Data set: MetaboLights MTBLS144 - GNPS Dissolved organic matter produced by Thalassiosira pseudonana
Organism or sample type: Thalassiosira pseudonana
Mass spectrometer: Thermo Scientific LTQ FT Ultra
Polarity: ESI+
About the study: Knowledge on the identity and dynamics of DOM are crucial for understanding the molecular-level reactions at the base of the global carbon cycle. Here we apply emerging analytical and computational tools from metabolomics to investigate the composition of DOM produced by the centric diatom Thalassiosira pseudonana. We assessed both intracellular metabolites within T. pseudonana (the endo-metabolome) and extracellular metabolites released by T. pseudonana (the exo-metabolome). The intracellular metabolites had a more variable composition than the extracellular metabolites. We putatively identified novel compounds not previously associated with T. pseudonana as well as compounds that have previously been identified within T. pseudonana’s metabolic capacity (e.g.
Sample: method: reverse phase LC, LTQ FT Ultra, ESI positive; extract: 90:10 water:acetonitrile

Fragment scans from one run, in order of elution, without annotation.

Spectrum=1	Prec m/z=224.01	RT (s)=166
#M/Z	intensity
201.027	2
195.078	4
183.930	7
182.929	100
181.954	11
181.095	3
179.164	3
177.925	13
177.055	8
149.015	4

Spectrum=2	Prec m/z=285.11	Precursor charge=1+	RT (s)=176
#M/Z	intensity
258.048	16
257.098	100
249.144	7
243.845	3
242.956	3
240.076	11
239.006	3
220.998	2
212.068	3
124.085	13
123.097	9
122.056	12

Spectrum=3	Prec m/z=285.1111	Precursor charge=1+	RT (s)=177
#M/Z	intensity
258.105	13
257.094	100
249.138	7
243.853	2
242.927	4
240.022	11
239.059	3
222.089	2
221.156	3
212.029	3
124.061	11
123.100	9
122.076	11

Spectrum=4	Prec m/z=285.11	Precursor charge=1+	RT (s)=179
#M/Z	intensity
258.067	14
257.078	100
249.055	6
243.018	3
240.971	2
240.082	10
239.033	3
221.206	4
212.101	3
124.086	11
123.088	10
122.075	12

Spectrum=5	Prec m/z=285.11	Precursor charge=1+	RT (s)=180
#M/Z	intensity
258.189	12
257.105	100
249.136	5
244.855	2
242.959	3
240.076	11
238.997	3
221.111	2
212.097	2
204.182	2
124.069	11
123.105	8
122.064	12

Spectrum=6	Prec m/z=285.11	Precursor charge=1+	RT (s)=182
#M/Z	intensity
258.108	13
257.056	100
249.137	6
243.905	2
240.058	10
239.101	3
222.133	2
221.183	3
204.181	2
124.121	10
123.055	7
122.104	10

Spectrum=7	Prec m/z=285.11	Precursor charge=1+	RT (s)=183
#M/Z	intensity
258.093	14
257.062	100
249.166	5
243.884	2
242.873	2
239.993	11
239.049	2
221.116	2
212.013	3
124.038	11
123.077	8
122.038	11

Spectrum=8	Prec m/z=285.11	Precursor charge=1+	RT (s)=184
#M/Z	intensity
258.112	13
257.128	100
249.128	5
242.939	2
240.055	10
222.102	3
221.070	2
212.119	3
124.084	11
123.114	8
122.099	11

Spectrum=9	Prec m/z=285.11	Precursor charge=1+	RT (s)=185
#M/Z	intensity
258.082	13
257.065	100
249.111	5
242.836	2
240.055	11
239.094	3
221.149	3
214.101	2
212.104	3
124.077	10
123.077	8
122.070	10

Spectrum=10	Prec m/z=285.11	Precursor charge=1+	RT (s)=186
#M/Z	intensity
258.118	13
257.054	100
249.134	6
240.055	10
239.017	3
222.045	2
221.127	4
212.062	2
124.096	13
123.049	9
122.107	11

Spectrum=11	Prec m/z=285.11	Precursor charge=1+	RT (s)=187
#M/Z	intensity
258.092	12
257.103	100
249.039	5
243.770	2
240.101	10
221.051	2
212.097	3
124.053	9
123.073	8
122.039	10

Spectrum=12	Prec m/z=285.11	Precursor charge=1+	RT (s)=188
#M/Z	intensity
258.120	15
257.018	100
249.136	5
242.957	3
240.048	10
239.022	3
222.066	3
221.147	3
212.071	3
124.124	10
123.036	9
122.100	12

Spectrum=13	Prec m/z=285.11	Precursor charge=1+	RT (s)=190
#M/Z	intensity
258.041	13
257.101	100
249.106	6
242.911	2
240.115	11
222.131	2
221.152	3
212.080	3
124.069	12
123.064	10
122.071	10

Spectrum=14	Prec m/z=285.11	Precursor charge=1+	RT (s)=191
#M/Z	intensity
258.085	11
257.078	100
249.215	5
243.923	2
240.058	11
239.075	3
221.125	4
212.153	2
124.082	10
123.052	8
122.110	11

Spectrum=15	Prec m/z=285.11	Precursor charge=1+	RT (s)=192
#M/Z	intensity
258.118	13
257.094	100
249.163	6
243.837	3
242.955	3
240.100	10
238.979	3
221.141	3
212.158	3
204.168	2
124.121	11
123.043	9
122.092	10

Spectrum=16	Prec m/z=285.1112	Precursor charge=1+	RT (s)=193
#M/Z	intensity
258.159	15
257.062	100
249.133	6
244.920	2
243.841	3
242.854	3
240.044	11
239.041	3
221.102	3
212.108	3
124.080	11
123.079	7
122.122	11

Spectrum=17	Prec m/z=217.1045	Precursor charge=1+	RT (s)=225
#M/Z	intensity
205.204	2
190.803	3
188.935	6
184.862	8
182.062	5
181.189	10
180.230	5
177.041	14
175.951	43
174.931	100
173.882	18
172.904	11
172.111	7
170.882	11
169.986	10
162.999	9
160.084	5
158.131	4
157.031	4
141.992	2
138.925	3
135.056	6
98.058	2

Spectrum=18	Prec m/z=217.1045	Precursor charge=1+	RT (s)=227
#M/Z	intensity
189.002	6
188.200	6
184.899	4
182.150	5
181.225	12
180.054	7
176.927	11
175.954	32
174.964	100
173.947	13
173.094	9
172.209	7
170.904	18
170.044	20
163.113	3
157.029	5
153.150	2
152.064	3
147.087	4
144.906	4
140.936	3
138.158	2
135.147	3
130.091	5
128.900	4
122.030	3
121.094	2
111.073	5
100.029	3

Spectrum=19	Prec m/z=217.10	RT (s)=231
#M/Z	intensity
187.027	4
185.997	3
185.032	11
181.144	18
180.183	5
177.068	14
175.871	45
174.946	100
173.899	11
173.160	6
172.063	20
171.092	32
170.078	7
167.112	2
164.173	2
163.010	6
160.202	3
157.066	4
154.939	18
153.058	6
151.836	3
151.017	3
139.000	9
129.136	12
127.010	4
124.167	2
113.089	2
111.105	9
84.060	3

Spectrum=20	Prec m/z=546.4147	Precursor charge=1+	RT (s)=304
#M/Z	intensity
523.000	3
505.570	40
504.414	19
503.779	9
502.556	9
501.453	13
500.796	100
500.003	42
499.058	15
496.871	11
491.080	25
483.065	20
481.965	18
480.000	3
479.345	7
478.580	23
477.828	84
473.417	2
472.838	16
472.279	7
456.734	27
455.119	12
453.124	13
444.795	10
442.703	14
433.941	8
419.946	13
400.881	47
398.837	20
345.167	2
327.176	15
319.032	6
297.092	35
263.043	8
199.863	12
156.111	10

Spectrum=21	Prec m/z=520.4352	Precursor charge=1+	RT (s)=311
#M/Z	intensity
485.051	3
482.281	5
481.041	2
479.957	5
479.454	26
478.782	44
477.738	18
474.816	55
474.183	21
472.695	15
460.797	5
460.273	12
455.885	3
455.009	8
452.956	20
446.867	6
436.750	5
431.698	5
429.701	7
421.784	4
416.798	3
414.296	46
413.280	100
394.841	8
388.876	2
375.112	3
373.859	5
370.004	6
363.119	4
329.934	11
311.132	14
295.890	5
244.963	6
218.117	10

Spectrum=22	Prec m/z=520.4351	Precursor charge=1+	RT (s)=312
#M/Z	intensity
495.711	8
494.542	9
489.796	10
480.039	10
479.230	66
478.553	20
477.546	35
474.885	41
473.984	99
466.789	15
461.009	12
452.487	22
451.833	3
448.703	6
447.324	24
446.775	10
443.944	9
442.211	5
440.118	16
432.750	4
418.860	15
416.500	6
414.245	94
413.133	100
408.288	12
399.990	13
392.866	15
382.792	10
375.917	3
373.746	28
336.083	5
280.919	15
277.247	15
219.115	6

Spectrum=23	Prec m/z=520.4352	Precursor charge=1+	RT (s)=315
#M/Z	intensity
496.534	5
487.520	22
483.872	11
480.248	11
479.074	29
476.487	15
474.937	74
473.975	38
473.083	8
460.750	2
459.528	7
458.001	10
455.697	5
453.107	28
447.833	3
446.676	15
439.860	5
432.732	28
431.706	5
426.880	5
414.306	75
413.287	100
410.715	42
406.133	8
384.126	5
374.721	38
373.667	4
372.195	6
330.911	24
318.865	5
282.083	2
281.109	5
244.958	5

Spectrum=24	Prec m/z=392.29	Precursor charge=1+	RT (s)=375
#M/Z	intensity
278.909	19
167.001	23
150.019	7
149.017	100

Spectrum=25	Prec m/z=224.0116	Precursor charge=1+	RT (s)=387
#M/Z	intensity
184.075	4
182.904	100
182.015	13
180.970	2
180.134	2
179.027	11
178.050	9
177.088	8
148.988	6

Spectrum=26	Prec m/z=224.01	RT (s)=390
#M/Z	intensity
196.227	3
183.956	4
182.942	100
181.963	10
180.089	2
179.129	8
178.088	12
177.034	7
165.162	3
163.122	2
149.181	6

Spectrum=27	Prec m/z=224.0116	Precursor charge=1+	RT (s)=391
#M/Z	intensity
195.172	2
183.956	3
182.962	100
182.011	13
180.094	2
179.108	11
177.950	5
177.084	10
149.933	2
149.008	6

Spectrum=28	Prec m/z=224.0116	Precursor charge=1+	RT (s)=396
#M/Z	intensity
200.807	2
183.980	2
182.955	100
181.979	11
180.966	6
180.053	7
178.990	5
178.036	13
177.040	8
167.210	2
163.121	3
148.942	8
139.133	2

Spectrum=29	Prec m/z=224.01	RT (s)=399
#M/Z	intensity
183.956	5
182.905	100
182.054	10
181.004	4
179.952	2
179.144	5
178.085	10
177.160	8
151.170	3
149.139	5
139.064	4

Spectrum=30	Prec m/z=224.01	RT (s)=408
#M/Z	intensity
195.025	11
183.847	6
182.898	100
181.935	12
181.126	8
179.194	8
178.128	6
177.126	7
163.101	4
149.100	4
139.148	4

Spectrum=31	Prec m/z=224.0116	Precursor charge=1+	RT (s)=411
#M/Z	intensity
196.165	4
195.232	16
183.925	4
182.958	100
181.989	13
181.093	6
179.185	6
178.073	7
177.138	9
151.092	3
148.951	4

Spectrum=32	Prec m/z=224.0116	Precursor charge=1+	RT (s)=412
#M/Z	intensity
196.093	3
195.096	27
193.836	3
182.883	100
182.007	12
180.947	5
179.060	6
178.052	7
177.060	7
150.031	2
133.147	4
73.105	3

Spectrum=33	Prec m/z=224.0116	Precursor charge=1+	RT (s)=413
#M/Z	intensity
198.943	3
196.085	5
195.062	22
183.878	5
182.902	100
182.106	12
181.026	4
178.954	5
178.021	6
177.052	6
163.178	3
149.087	5
139.039	3

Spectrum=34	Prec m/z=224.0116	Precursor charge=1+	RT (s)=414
#M/Z	intensity
196.024	3
195.023	24
184.042	3
182.935	100
182.062	14
181.123	2
179.104	8
178.150	6
177.072	5
162.989	2
149.037	6
139.117	3
105.101	2

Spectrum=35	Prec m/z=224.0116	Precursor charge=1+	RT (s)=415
#M/Z	intensity
200.876	3
195.136	22
184.007	2
182.963	100
181.958	10
181.087	6
180.014	3
179.001	4
177.947	5
177.082	8
151.053	4
149.105	5
139.164	3

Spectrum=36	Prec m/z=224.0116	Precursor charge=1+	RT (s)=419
#M/Z	intensity
200.907	3
195.051	13
184.044	3
182.875	100
181.970	14
180.923	4
179.144	4
178.063	5
177.194	6
163.112	3
149.109	8
139.172	4

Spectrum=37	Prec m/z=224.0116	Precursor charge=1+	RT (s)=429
#M/Z	intensity
200.799	2
195.013	6
194.017	3
184.031	5
182.986	100
181.922	13
181.008	4
178.991	3
178.099	8
177.068	8
149.102	8
145.187	3
139.064	11
104.995	4

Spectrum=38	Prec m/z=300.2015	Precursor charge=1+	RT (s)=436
#M/Z	intensity
264.723	5
259.859	4
258.840	12
257.910	2
255.013	13
240.886	4
239.070	20
221.127	3
195.063	19
177.091	52
133.064	100
89.074	63

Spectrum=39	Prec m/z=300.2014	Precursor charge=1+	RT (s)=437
#M/Z	intensity
265.111	3
259.956	4
258.868	16
257.870	3
257.109	2
254.981	17
241.052	2
239.167	16
221.223	3
195.069	17
177.028	47
151.061	3
133.048	100
89.068	56

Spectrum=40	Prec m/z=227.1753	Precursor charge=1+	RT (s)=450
#M/Z	intensity
209.144	8
192.246	8
191.100	3
186.005	9
184.920	11
159.012	6
139.064	100
127.090	73
122.138	5
110.037	19
84.107	3
83.117	15
